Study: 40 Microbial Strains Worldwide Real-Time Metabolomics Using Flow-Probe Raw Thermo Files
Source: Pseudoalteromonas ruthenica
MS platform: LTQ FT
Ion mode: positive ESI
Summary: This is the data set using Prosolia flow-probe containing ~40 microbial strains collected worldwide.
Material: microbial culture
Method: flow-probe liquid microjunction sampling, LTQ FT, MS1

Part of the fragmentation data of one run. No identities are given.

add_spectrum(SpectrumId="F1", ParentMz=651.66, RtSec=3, m_z=[633.34, 351.25, 377.26, 369.22, 634.36, 395.22, 352.23, 333.22, 632.39, 378.33, 349.28, 615.01, 370.19, 359.24, 305.24, 309.34, 350.31, 534.65, 396.25, 535.76, 379.27, 615.78, 592.70, 365.24, 363.35], abundance=[100, 100, 39, 35, 17, 16, 12, 11, 10, 7, 5, 4, 4, 4, 3, 3, 3, 3, 2, 2, 2, 2, 2, 2, 2])

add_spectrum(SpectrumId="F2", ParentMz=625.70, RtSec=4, m_z=[351.19, 607.25, 369.21, 608.20, 352.23, 606.23, 333.24, 510.15, 323.19, 370.22, 337.18, 350.24, 589.56, 508.72, 324.16, 566.84, 506.64, 341.18, 567.89, 305.22, 349.20, 309.27], abundance=[100, 87, 41, 27, 23, 21, 10, 7, 6, 6, 5, 5, 4, 4, 4, 3, 3, 3, 3, 3, 3, 2])

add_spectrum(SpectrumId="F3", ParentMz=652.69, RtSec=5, m_z=[633.39, 351.19, 634.41, 377.26, 369.22, 352.20, 635.35, 395.28, 378.23, 333.23, 370.21, 379.23, 536.69, 615.52, 397.38, 396.25, 616.88, 534.64, 365.32, 349.14, 535.69, 594.53, 593.61], abundance=[100, 79, 27, 27, 27, 18, 14, 11, 8, 7, 6, 6, 5, 4, 4, 4, 3, 3, 3, 3, 3, 2, 2])

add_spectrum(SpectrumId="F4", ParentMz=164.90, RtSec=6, m_z=[146.74, 120.67, 150.77, 119.74, 145.80, 132.69, 136.82, 122.86, 108.87, 149.76, 135.82, 134.86, 121.82, 164.83, 118.91, 80.82, 148.84, 131.82, 133.79, 104.84, 94.84, 107.86, 106.89, 62.73, 128.80, 147.88, 137.92], abundance=[100, 92, 50, 42, 35, 32, 24, 18, 17, 16, 16, 13, 10, 9, 9, 8, 7, 6, 6, 6, 6, 6, 5, 5, 4, 3, 2])

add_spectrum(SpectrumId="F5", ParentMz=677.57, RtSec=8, m_z=[377.28, 659.42, 395.30, 658.82, 359.26, 378.29, 660.36, 560.63, 561.69, 640.80, 559.80, 618.74, 641.63, 619.92, 558.62, 630.57, 335.33, 639.85, 631.57, 331.24, 562.53, 617.82, 396.21, 376.76, 535.47, 657.52, 608.55], abundance=[100, 58, 38, 19, 12, 10, 9, 8, 6, 6, 5, 4, 4, 4, 4, 4, 3, 3, 3, 3, 3, 3, 3, 2, 2, 2, 2])

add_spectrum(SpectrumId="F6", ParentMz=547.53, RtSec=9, m_z=[517.32, 430.64, 515.28, 510.27, 488.60, 532.24, 516.36, 518.36, 428.62, 487.44, 528.84, 511.23, 432.63, 489.78, 529.35, 528.06, 490.60, 363.15, 486.48, 351.14, 500.88, 477.19, 393.12, 431.78, 529.96, 429.84, 502.25, 364.16, 501.46, 519.42, 533.30, 485.25, 478.12, 478.78, 512.24, 219.00], abundance=[100, 62, 58, 56, 52, 52, 47, 41, 37, 34, 33, 30, 28, 27, 25, 22, 21, 21, 21, 21, 19, 19, 18, 18, 17, 14, 12, 12, 12, 12, 12, 11, 11, 11, 11, 9])

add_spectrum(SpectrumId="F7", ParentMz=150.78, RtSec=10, m_z=[132.73, 119.72, 82.62, 150.93, 122.82, 108.79, 121.93, 134.77, 94.78, 133.84, 131.75, 107.78, 118.81, 106.90, 120.79, 109.71, 80.79, 117.90, 136.82, 93.87, 92.88, 103.83, 104.83, 114.87], abundance=[100, 36, 25, 18, 18, 16, 15, 14, 14, 13, 10, 8, 8, 7, 6, 6, 6, 5, 5, 5, 5, 4, 4, 2])

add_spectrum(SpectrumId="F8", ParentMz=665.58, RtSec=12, m_z=[647.40, 365.24, 646.42, 377.23, 351.19, 383.21, 548.75, 648.43, 546.56, 606.49, 395.21, 311.26, 378.17, 548.00, 363.29, 369.22, 366.34, 627.95, 379.22, 364.23, 618.69, 629.25, 608.57, 630.08, 549.82, 391.31, 628.58, 347.26, 550.64, 596.63, 619.69, 607.82, 359.30, 396.28, 381.20, 352.12], abundance=[100, 53, 45, 36, 24, 21, 18, 18, 14, 13, 12, 12, 12, 12, 10, 10, 9, 9, 9, 9, 8, 8, 8, 8, 8, 7, 7, 6, 6, 5, 5, 5, 5, 5, 5, 4])

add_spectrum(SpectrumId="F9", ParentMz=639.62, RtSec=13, m_z=[621.35, 620.37, 351.22, 365.22, 622.30, 369.16, 352.23, 337.16, 522.59, 338.17, 311.19, 383.24, 603.52, 523.80, 283.19, 592.55, 602.67, 580.72, 570.52, 355.24, 520.72, 347.21, 364.30, 366.24, 370.24, 593.65, 581.63, 601.96, 582.89, 594.30, 524.67, 333.23, 356.25, 350.59, 521.75, 571.39], abundance=[100, 79, 72, 32, 28, 27, 26, 23, 15, 15, 14, 14, 11, 10, 10, 10, 9, 9, 9, 8, 8, 7, 7, 7, 7, 6, 6, 6, 6, 5, 5, 5, 5, 5, 4, 4])

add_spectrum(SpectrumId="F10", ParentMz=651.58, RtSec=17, m_z=[633.33, 351.22, 377.24, 369.20, 634.35, 395.24, 632.38, 352.23, 333.24, 378.28, 615.48, 349.19, 359.21, 534.60, 350.19, 370.23, 614.41, 592.71, 305.22, 334.29, 365.17, 309.20, 396.21, 604.56, 532.71, 379.30, 535.67], abundance=[100, 97, 40, 34, 18, 17, 15, 12, 10, 9, 5, 5, 4, 4, 4, 4, 4, 3, 3, 3, 3, 3, 2, 2, 2, 2, 2])

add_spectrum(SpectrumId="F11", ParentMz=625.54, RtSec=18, m_z=[351.21, 607.31, 369.18, 606.32, 333.26, 352.24, 510.00, 508.62, 323.22, 337.18, 588.91, 608.35, 324.23, 350.28, 566.80, 589.86, 349.24, 305.27, 578.45, 567.95, 506.75, 341.13, 507.73, 370.23, 556.43, 309.34, 579.18, 355.10], abundance=[100, 87, 35, 33, 11, 8, 6, 6, 6, 5, 4, 4, 4, 4, 4, 4, 3, 3, 3, 3, 3, 3, 3, 2, 2, 2, 2, 2])

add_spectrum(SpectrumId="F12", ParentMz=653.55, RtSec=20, m_z=[634.34, 351.24, 635.37, 352.20, 369.22, 378.23, 379.25, 370.25, 377.21, 633.37, 536.72, 396.28, 616.22, 397.33, 333.18, 353.22, 594.71, 365.27, 606.73, 617.17, 535.66, 595.80, 636.41, 395.28, 334.33, 537.77, 617.90, 534.59, 584.34, 607.87, 624.35, 309.21, 361.21, 383.28], abundance=[100, 60, 57, 39, 23, 18, 17, 15, 11, 8, 8, 7, 7, 6, 6, 6, 6, 5, 5, 5, 5, 5, 4, 4, 4, 4, 4, 3, 3, 2, 2, 2, 2, 2])
